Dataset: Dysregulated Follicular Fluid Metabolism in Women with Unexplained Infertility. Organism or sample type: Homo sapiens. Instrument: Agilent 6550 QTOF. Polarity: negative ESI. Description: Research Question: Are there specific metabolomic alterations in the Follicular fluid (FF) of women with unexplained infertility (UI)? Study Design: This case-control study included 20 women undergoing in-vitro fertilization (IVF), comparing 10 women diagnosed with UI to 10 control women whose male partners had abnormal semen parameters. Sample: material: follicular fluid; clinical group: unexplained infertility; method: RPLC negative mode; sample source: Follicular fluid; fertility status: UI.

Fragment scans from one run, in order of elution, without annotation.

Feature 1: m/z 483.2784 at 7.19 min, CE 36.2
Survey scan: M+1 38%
Masse 112.984 Int. 152, Masse 266.984 Int. 260, Masse 276.987 Int. 186, Masse 290.973 Int. 157, Masse 302.979 Int. 450, Masse 322.968 Int. 175, Masse 322.988 Int. 310, Masse 331.224 Int. 220, Masse 369.136 Int. 248, Masse 369.169 Int. 999, Masse 370.143 Int. 154, Masse 427.207 Int. 618, Masse 428.215 Int. 235, Masse 448.294 Int. 285

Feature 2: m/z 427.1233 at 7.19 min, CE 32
Masse 347.976 Int. 33, Masse 367.151 Int. 67, Masse 369.166 Int. 999, Masse 370.169 Int. 295, Masse 371.162 Int. 43

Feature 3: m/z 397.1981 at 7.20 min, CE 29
Masse 113.023 Int. 123, Masse 129.993 Int. 71, Masse 228.986 Int. 142, Masse 235.047 Int. 77, Masse 240.983 Int. 132, Masse 268.968 Int. 78, Masse 272.995 Int. 81, Masse 276.981 Int. 76, Masse 290.979 Int. 149, Masse 328.964 Int. 74, Masse 330.955 Int. 65, Masse 340.977 Int. 151, Masse 356.972 Int. 77, Masse 397.196 Int. 999

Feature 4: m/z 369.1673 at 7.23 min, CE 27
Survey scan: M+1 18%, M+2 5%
Masse 170.971 Int. 7, Masse 192.950 Int. 12, Masse 202.988 Int. 6, Masse 256.941 Int. 11, Masse 259.096 Int. 20, Masse 298.982 Int. 5, Masse 303.020 Int. 12, Masse 323.043 Int. 8, Masse 325.212 Int. 7, Masse 328.996 Int. 18, Masse 332.905 Int. 6, Masse 332.975 Int. 7, Masse 350.998 Int. 22, Masse 369.167 Int. 999

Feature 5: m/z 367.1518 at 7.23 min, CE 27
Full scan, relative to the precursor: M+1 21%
Masse 110.984 Int. 47, Masse 120.982 Int. 39, Masse 154.987 Int. 34, Masse 158.089 Int. 48, Masse 158.150 Int. 31, Masse 170.971 Int. 26, Masse 176.057 Int. 35, Masse 178.987 Int. 44, Masse 193.021 Int. 38, Masse 253.005 Int. 24, Masse 259.996 Int. 36, Masse 298.989 Int. 58, Masse 328.953 Int. 40, Masse 367.151 Int. 999

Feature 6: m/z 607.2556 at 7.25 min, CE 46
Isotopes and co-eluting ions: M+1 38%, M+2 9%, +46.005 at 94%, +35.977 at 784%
Masse 121.998 Int. 110, Masse 137.021 Int. 999, Masse 138.027 Int. 304, Masse 152.042 Int. 429, Masse 167.066 Int. 911, Masse 181.012 Int. 366, Masse 196.032 Int. 134, Masse 197.037 Int. 275, Masse 202.986 Int. 110, Masse 211.054 Int. 735, Masse 306.111 Int. 115, Masse 380.166 Int. 152, Masse 577.179 Int. 187, Masse 577.208 Int. 297

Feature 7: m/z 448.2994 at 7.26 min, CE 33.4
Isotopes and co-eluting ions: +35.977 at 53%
Masse 115.072 Int. 64, Masse 154.996 Int. 63, Masse 190.027 Int. 44, Masse 248.993 Int. 77, Masse 260.989 Int. 63, Masse 278.978 Int. 53, Masse 284.989 Int. 50, Masse 293.102 Int. 42, Masse 306.971 Int. 64, Masse 322.977 Int. 44, Masse 331.219 Int. 146, Masse 386.238 Int. 45, Masse 386.298 Int. 178, Masse 448.299 Int. 999

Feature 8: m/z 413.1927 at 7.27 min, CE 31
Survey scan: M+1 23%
Masse 115.070 Int. 118, Masse 169.001 Int. 55, Masse 199.164 Int. 59, Masse 204.985 Int. 81, Masse 228.985 Int. 56, Masse 240.982 Int. 72, Masse 254.988 Int. 69, Masse 258.982 Int. 68, Masse 290.982 Int. 143, Masse 328.979 Int. 150, Masse 331.222 Int. 276, Masse 356.990 Int. 97, Masse 392.975 Int. 60, Masse 413.193 Int. 999

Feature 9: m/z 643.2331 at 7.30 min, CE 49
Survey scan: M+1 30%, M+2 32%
Masse 137.021 Int. 891, Masse 158.986 Int. 360, Masse 164.831 Int. 705, Masse 167.065 Int. 507, Masse 175.998 Int. 999, Masse 181.011 Int. 698, Masse 260.988 Int. 787, Masse 270.895 Int. 436, Masse 322.999 Int. 334, Masse 380.144 Int. 356, Masse 392.946 Int. 470, Masse 417.968 Int. 447, Masse 433.159 Int. 975, Masse 551.226 Int. 871

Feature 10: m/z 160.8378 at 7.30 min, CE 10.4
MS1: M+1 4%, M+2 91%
Masse 116.926 Int. 180, Masse 118.004 Int. 48, Masse 118.990 Int. 82, Masse 134.022 Int. 86, Masse 160.838 Int. 999

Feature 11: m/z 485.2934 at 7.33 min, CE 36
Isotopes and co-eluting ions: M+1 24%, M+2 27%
Masse 152.992 Int. 235, Masse 159.001 Int. 342, Masse 174.952 Int. 332, Masse 320.990 Int. 237, Masse 322.987 Int. 631, Masse 340.981 Int. 318, Masse 346.964 Int. 243, Masse 350.690 Int. 341, Masse 364.958 Int. 326, Masse 367.969 Int. 304, Masse 369.135 Int. 287, Masse 369.167 Int. 999, Masse 427.208 Int. 470, Masse 448.292 Int. 322

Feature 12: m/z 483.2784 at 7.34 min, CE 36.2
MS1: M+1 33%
Masse 112.983 Int. 283, Masse 199.167 Int. 808, Masse 210.856 Int. 352, Masse 294.980 Int. 302, Masse 302.978 Int. 417, Masse 322.988 Int. 338, Masse 331.220 Int. 298, Masse 332.226 Int. 351, Masse 338.977 Int. 353, Masse 369.136 Int. 303, Masse 369.165 Int. 500, Masse 399.283 Int. 553, Masse 427.210 Int. 865, Masse 448.298 Int. 999

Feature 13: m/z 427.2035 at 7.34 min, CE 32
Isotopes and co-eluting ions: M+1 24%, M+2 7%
Masse 112.998 Int. 16, Masse 282.989 Int. 24, Masse 290.984 Int. 17, Masse 340.973 Int. 21, Masse 346.977 Int. 18, Masse 367.152 Int. 16, Masse 369.085 Int. 21, Masse 369.114 Int. 38, Masse 369.165 Int. 344, Masse 370.169 Int. 100, Masse 371.116 Int. 19, Masse 371.175 Int. 25, Masse 390.974 Int. 20, Masse 427.209 Int. 999

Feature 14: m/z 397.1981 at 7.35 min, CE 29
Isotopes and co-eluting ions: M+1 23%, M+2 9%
Masse 130.988 Int. 56, Masse 154.987 Int. 51, Masse 175.025 Int. 51, Masse 184.979 Int. 35, Masse 290.980 Int. 48, Masse 292.973 Int. 40, Masse 316.976 Int. 49, Masse 318.968 Int. 64, Masse 333.987 Int. 45, Masse 334.987 Int. 42, Masse 360.981 Int. 78, Masse 378.976 Int. 46, Masse 380.965 Int. 37, Masse 397.198 Int. 999

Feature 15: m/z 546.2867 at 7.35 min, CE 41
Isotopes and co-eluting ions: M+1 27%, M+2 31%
Masse 168.041 Int. 38, Masse 224.066 Int. 77, Masse 271.222 Int. 999, Masse 272.226 Int. 260, Masse 342.976 Int. 38

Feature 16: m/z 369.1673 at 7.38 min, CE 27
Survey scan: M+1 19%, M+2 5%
Masse 159.185 Int. 8, Masse 160.832 Int. 11, Masse 165.005 Int. 11, Masse 216.988 Int. 11, Masse 264.990 Int. 9, Masse 289.970 Int. 13, Masse 299.213 Int. 10, Masse 299.930 Int. 11, Masse 302.981 Int. 10, Masse 321.037 Int. 26, Masse 323.019 Int. 11, Masse 328.978 Int. 9, Masse 330.970 Int. 10, Masse 369.167 Int. 999

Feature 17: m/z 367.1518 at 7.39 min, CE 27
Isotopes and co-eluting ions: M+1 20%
Masse 110.095 Int. 63, Masse 169.203 Int. 42, Masse 183.891 Int. 54, Masse 216.970 Int. 45, Masse 220.989 Int. 54, Masse 260.955 Int. 48, Masse 268.979 Int. 65, Masse 290.171 Int. 50, Masse 306.971 Int. 50, Masse 313.144 Int. 53, Masse 328.978 Int. 79, Masse 348.981 Int. 55, Masse 349.999 Int. 63, Masse 367.151 Int. 999

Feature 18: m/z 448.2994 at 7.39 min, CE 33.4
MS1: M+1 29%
Masse 117.085 Int. 50, Masse 190.978 Int. 25, Masse 228.986 Int. 31, Masse 280.995 Int. 27, Masse 330.238 Int. 37, Masse 331.214 Int. 61, Masse 378.984 Int. 30, Masse 381.010 Int. 31, Masse 386.254 Int. 48, Masse 386.298 Int. 124, Masse 387.303 Int. 45, Masse 404.311 Int. 51, Masse 431.289 Int. 30, Masse 448.297 Int. 999

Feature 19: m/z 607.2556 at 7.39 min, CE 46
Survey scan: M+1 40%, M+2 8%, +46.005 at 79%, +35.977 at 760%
Masse 137.020 Int. 546, Masse 152.044 Int. 171, Masse 166.994 Int. 91, Masse 167.067 Int. 977, Masse 181.009 Int. 318, Masse 183.014 Int. 109, Masse 197.024 Int. 138, Masse 197.039 Int. 197, Masse 211.056 Int. 999, Masse 212.065 Int. 80, Masse 308.993 Int. 80, Masse 380.166 Int. 194, Masse 577.203 Int. 89, Masse 592.239 Int. 79

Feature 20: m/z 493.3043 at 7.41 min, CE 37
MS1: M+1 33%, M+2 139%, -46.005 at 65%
Masse 113.021 Int. 302, Masse 115.073 Int. 425, Masse 129.013 Int. 78, Masse 224.062 Int. 89, Masse 271.221 Int. 999, Masse 301.211 Int. 103, Masse 329.180 Int. 122, Masse 329.206 Int. 197, Masse 330.208 Int. 86, Masse 331.221 Int. 762, Masse 332.223 Int. 269, Masse 399.282 Int. 687, Masse 400.284 Int. 181, Masse 427.211 Int. 114

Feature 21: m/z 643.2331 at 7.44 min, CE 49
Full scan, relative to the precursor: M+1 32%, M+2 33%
Masse 137.021 Int. 658, Masse 152.036 Int. 537, Masse 168.057 Int. 966, Masse 175.071 Int. 366, Masse 226.987 Int. 426, Masse 255.988 Int. 573, Masse 304.979 Int. 989, Masse 312.012 Int. 258, Masse 323.162 Int. 547, Masse 362.983 Int. 999, Masse 376.984 Int. 465, Masse 377.928 Int. 719, Masse 423.014 Int. 331, Masse 551.204 Int. 392

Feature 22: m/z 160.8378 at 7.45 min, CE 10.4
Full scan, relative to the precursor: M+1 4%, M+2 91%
Masse 118.989 Int. 219, Masse 120.988 Int. 140, Masse 142.970 Int. 112, Masse 143.867 Int. 136, Masse 144.925 Int. 108, Masse 160.836 Int. 999

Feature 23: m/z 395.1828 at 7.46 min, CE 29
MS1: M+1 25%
Masse 170.081 Int. 65, Masse 205.005 Int. 62, Masse 226.989 Int. 80, Masse 290.983 Int. 63, Masse 304.969 Int. 66, Masse 316.966 Int. 72, Masse 328.977 Int. 116, Masse 334.964 Int. 62, Masse 337.167 Int. 65, Masse 354.976 Int. 79, Masse 355.004 Int. 72, Masse 356.944 Int. 89, Masse 358.992 Int. 87, Masse 395.184 Int. 999

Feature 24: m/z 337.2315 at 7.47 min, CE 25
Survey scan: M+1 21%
Masse 118.990 Int. 266, Masse 129.085 Int. 370, Masse 167.102 Int. 376, Masse 183.009 Int. 315, Masse 204.983 Int. 482, Masse 207.104 Int. 298, Masse 207.134 Int. 999, Masse 215.012 Int. 221, Masse 254.976 Int. 304, Masse 266.978 Int. 330, Masse 290.981 Int. 551, Masse 298.990 Int. 364, Masse 316.981 Int. 226, Masse 320.981 Int. 238

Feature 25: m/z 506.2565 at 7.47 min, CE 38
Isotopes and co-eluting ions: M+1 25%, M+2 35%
Masse 113.019 Int. 45, Masse 132.976 Int. 48, Masse 276.981 Int. 45, Masse 280.999 Int. 73, Masse 300.985 Int. 47, Masse 314.982 Int. 70, Masse 342.975 Int. 63, Masse 366.942 Int. 54, Masse 386.277 Int. 78, Masse 386.301 Int. 53, Masse 404.306 Int. 54, Masse 448.299 Int. 999, Masse 449.302 Int. 387, Masse 506.259 Int. 128

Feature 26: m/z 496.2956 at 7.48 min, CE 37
Masse 113.020 Int. 49, Masse 152.991 Int. 101, Masse 168.040 Int. 48, Masse 224.065 Int. 54, Masse 225.069 Int. 52, Masse 253.213 Int. 38, Masse 264.982 Int. 46, Masse 271.222 Int. 999, Masse 272.226 Int. 197, Masse 302.971 Int. 59, Masse 314.977 Int. 44, Masse 332.222 Int. 37, Masse 334.982 Int. 51, Masse 369.171 Int. 48

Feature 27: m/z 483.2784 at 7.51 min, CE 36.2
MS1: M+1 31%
Masse 115.074 Int. 165, Masse 192.968 Int. 178, Masse 300.983 Int. 118, Masse 302.981 Int. 138, Masse 318.964 Int. 192, Masse 329.205 Int. 124, Masse 331.224 Int. 274, Masse 399.281 Int. 240, Masse 427.208 Int. 311, Masse 428.206 Int. 185, Masse 429.126 Int. 159, Masse 448.243 Int. 158, Masse 448.294 Int. 999, Masse 449.307 Int. 257

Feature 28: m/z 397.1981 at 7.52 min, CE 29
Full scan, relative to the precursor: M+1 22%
Masse 125.036 Int. 42, Masse 210.965 Int. 32, Masse 210.991 Int. 39, Masse 272.974 Int. 42, Masse 276.987 Int. 39, Masse 290.956 Int. 42, Masse 309.949 Int. 32, Masse 338.982 Int. 43, Masse 340.972 Int. 85, Masse 341.151 Int. 37, Masse 356.995 Int. 31, Masse 357.198 Int. 47, Masse 378.966 Int. 46, Masse 397.198 Int. 999

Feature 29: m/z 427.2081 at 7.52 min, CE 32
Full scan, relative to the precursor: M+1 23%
Masse 240.979 Int. 17, Masse 252.977 Int. 18, Masse 253.010 Int. 23, Masse 262.989 Int. 29, Masse 290.981 Int. 21, Masse 340.958 Int. 22, Masse 362.970 Int. 18, Masse 368.973 Int. 20, Masse 369.120 Int. 31, Masse 369.168 Int. 281, Masse 370.139 Int. 19, Masse 370.169 Int. 121, Masse 371.166 Int. 37, Masse 427.208 Int. 999

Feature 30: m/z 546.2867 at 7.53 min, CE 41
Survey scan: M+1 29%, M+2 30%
Masse 152.991 Int. 31, Masse 224.064 Int. 105, Masse 242.074 Int. 42, Masse 271.222 Int. 999, Masse 272.223 Int. 125, Masse 314.977 Int. 33
